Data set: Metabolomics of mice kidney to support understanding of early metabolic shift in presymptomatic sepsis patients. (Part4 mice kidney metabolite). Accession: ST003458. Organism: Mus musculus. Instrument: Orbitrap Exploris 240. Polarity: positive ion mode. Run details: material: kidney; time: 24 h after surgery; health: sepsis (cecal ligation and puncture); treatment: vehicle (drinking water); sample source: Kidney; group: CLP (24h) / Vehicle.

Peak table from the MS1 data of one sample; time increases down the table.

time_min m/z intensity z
6.43 377.750 3.5e5 2
6.43 541.371 3.4e5 -
6.43 490.282 2.7e5 -
6.44 410.258 1.8e6 2
6.44 346.216 1.3e6 -
6.44 347.171 7.1e5 -
6.44 564.265 5.9e5 2
6.44 407.229 5.9e5 -
6.44 417.267 5.3e5 -
6.44 524.598 5.1e5 3
6.44 473.251 4.8e5 -
6.44 396.740 4.7e5 -
6.44 393.250 4.5e5 -
6.44 403.255 4.5e5 -
6.44 474.329 4.0e5 -
6.44 487.780 3.7e5 -
6.44 494.262 3.3e5 -
6.44 504.260 3.0e5 -
6.44 391.200 2.8e5 -
6.44 369.154 2.8e5 -
6.44 340.184 2.5e5 -
6.45 555.362 1.5e6 1
6.45 672.010 1.1e6 3
6.45 423.509 8.8e5 2
6.45 474.511 8.8e5 -
6.45 105.033 8.0e5 -
6.45 474.260 7.5e5 2
6.45 180.066 7.0e5 -
6.45 598.800 5.8e5 2
6.45 385.739 5.8e5 -
6.45 423.760 5.4e5 -
6.45 613.329 4.8e5 2
6.45 502.251 4.6e5 -
6.45 81.070 4.4e5 -
6.45 387.713 4.3e5 -
6.45 565.342 3.8e5 -
6.45 529.334 3.6e5 -
6.45 627.321 3.2e5 -
6.45 340.163 3.2e5 -
6.45 603.408 3.2e5 -
6.46 564.343 1.9e6 3
6.46 272.089 1.5e6 -
6.46 531.806 9.9e5 2
6.46 740.430 8.7e5 -
6.46 600.843 7.6e5 -
6.46 554.331 7.2e5 -
6.46 202.180 5.9e5 -
6.46 334.140 5.7e5 -
6.46 303.132 5.2e5 -
6.46 706.385 4.9e5 2
6.46 184.097 4.6e5 -
6.46 336.192 4.3e5 -
6.46 421.256 4.0e5 -
6.46 694.344 3.3e5 -
6.46 686.388 3.3e5 2
6.46 516.339 3.3e5 -
6.47 733.902 1.5e6 2
6.47 458.587 1.2e6 3
6.47 478.314 1.1e6 -
6.47 422.241 9.6e5 -
6.47 316.223 7.0e5 -
6.47 583.377 5.5e5 2
6.47 536.307 4.5e5 -
6.47 744.893 4.2e5 -
6.47 744.427 2.9e5 -
6.47 805.164 2.9e5 -
6.47 156.102 2.4e5 -
6.48 249.127 1.4e6 -
6.48 573.817 1.4e6 2
6.48 267.168 1.2e6 -
6.48 86.096 1.2e6 -
6.48 346.137 1.2e6 -
6.48 472.325 1.1e6 1
6.48 324.156 9.8e5 -
6.48 371.228 8.2e5 -
6.48 567.291 6.9e5 3
6.48 784.083 6.8e5 3
6.48 359.229 6.7e5 -
6.48 364.190 5.6e5 -
6.48 587.345 4.4e5 -
6.48 474.292 4.3e5 -
6.48 384.722 4.2e5 -
6.48 588.816 3.1e5 -
6.48 389.588 2.8e5 -
6.48 639.317 2.7e5 -
6.49 636.684 1.8e6 3
6.49 334.179 8.7e5 -
6.49 117.070 6.9e5 -
6.49 699.951 6.6e5 2
6.49 466.970 6.1e5 3
6.49 504.796 5.8e5 -
6.49 652.919 5.7e5 2
6.49 314.090 5.6e5 -
6.49 477.764 5.5e5 2
6.49 513.340 5.3e5 -
6.49 649.869 4.2e5 -
6.49 575.807 3.4e5 -
6.49 205.083 3.1e5 -
6.49 363.232 2.9e5 -
6.49 588.313 2.5e5 -
6.49 530.274 2.4e5 -
6.51 458.309 1.3e6 1
6.51 373.281 1.2e6 -
6.51 417.217 1.0e6 -
6.51 219.113 8.0e5 -
6.51 839.004 7.8e5 2
6.51 430.244 7.4e5 -
6.51 316.127 7.2e5 -
6.51 566.999 5.9e5 3
6.51 478.015 5.5e5 -
6.51 463.258 4.9e5 -
6.51 470.298 4.5e5 -
6.51 543.812 3.5e5 -
6.51 104.053 3.3e5 -
6.51 215.139 3.0e5 -
6.52 309.145 1.2e6 -
6.52 317.147 9.0e5 -
6.52 616.333 6.9e5 1
6.52 715.923 5.2e5 2
6.52 492.818 4.7e5 -
6.52 414.248 3.6e5 -
6.52 694.380 3.6e5 2
6.52 781.150 3.5e5 3
6.52 646.369 3.3e5 -
6.52 690.389 2.6e5 -
6.53 288.192 1.7e6 -
6.53 533.349 1.4e6 2
6.53 409.724 1.2e6 2
6.53 529.302 1.1e6 -
6.53 603.000 1.0e6 3
6.53 401.287 1.0e6 -
6.53 166.086 8.7e5 -
6.53 310.174 8.4e5 -
6.53 409.242 8.1e5 -
6.53 130.086 7.0e5 -
6.53 185.128 7.0e5 -
6.53 316.212 6.8e5 -
6.53 72.081 6.6e5 -
6.53 382.245 6.0e5 -
6.53 584.311 5.9e5 2
6.53 174.149 5.2e5 -
6.53 526.961 3.9e5 3
6.53 505.296 3.4e5 -
6.53 666.430 3.2e5 -
6.53 445.266 3.0e5 -
6.53 576.308 2.8e5 -
6.54 297.127 1.2e6 -
6.54 450.269 1.0e6 2
6.54 430.266 9.5e5 1
6.54 555.817 9.0e5 -
6.54 491.250 7.1e5 -
6.54 484.276 6.9e5 3
6.54 335.716 6.3e5 -
6.54 670.425 6.0e5 -
6.54 452.248 5.9e5 -
6.54 586.300 5.8e5 2
6.54 660.602 5.8e5 -
6.54 718.743 5.4e5 -
6.54 416.251 5.2e5 -
6.54 725.910 4.6e5 2
6.54 423.224 4.5e5 -
6.54 414.188 4.3e5 -
6.54 660.352 4.2e5 2
6.54 578.953 4.2e5 3
6.54 486.256 4.2e5 -
6.54 673.358 3.8e5 -
6.54 657.432 3.7e5 -
6.54 508.239 3.5e5 -
6.54 449.240 2.9e5 -
6.54 90.055 2.9e5 -
6.54 880.467 2.8e5 -
6.54 360.213 2.7e5 -
6.54 393.211 2.4e5 -
6.55 296.158 1.7e6 -
6.55 256.166 1.7e6 -
6.55 257.150 1.6e6 -
6.55 366.202 1.2e6 -
6.55 465.270 9.6e5 -
6.55 388.184 9.3e5 -
6.55 381.724 7.4e5 -
6.55 487.253 5.4e5 -
6.55 438.232 4.3e5 -
6.55 479.593 3.8e5 3
6.55 458.297 3.5e5 -
6.55 581.326 2.7e5 -
6.55 718.885 2.5e5 -
6.56 522.290 1.6e6 3
6.56 285.124 1.2e6 -
6.56 164.074 1.0e6 -
6.56 345.214 9.0e5 -
6.56 364.227 8.9e5 -
6.56 320.161 7.5e5 -
6.56 503.325 7.2e5 1
6.56 782.931 6.5e5 2
6.56 252.166 6.0e5 -
6.56 506.334 4.9e5 -
6.56 427.255 4.7e5 -
6.56 488.308 3.5e5 -
6.56 612.275 3.3e5 -
6.56 809.954 2.6e5 -
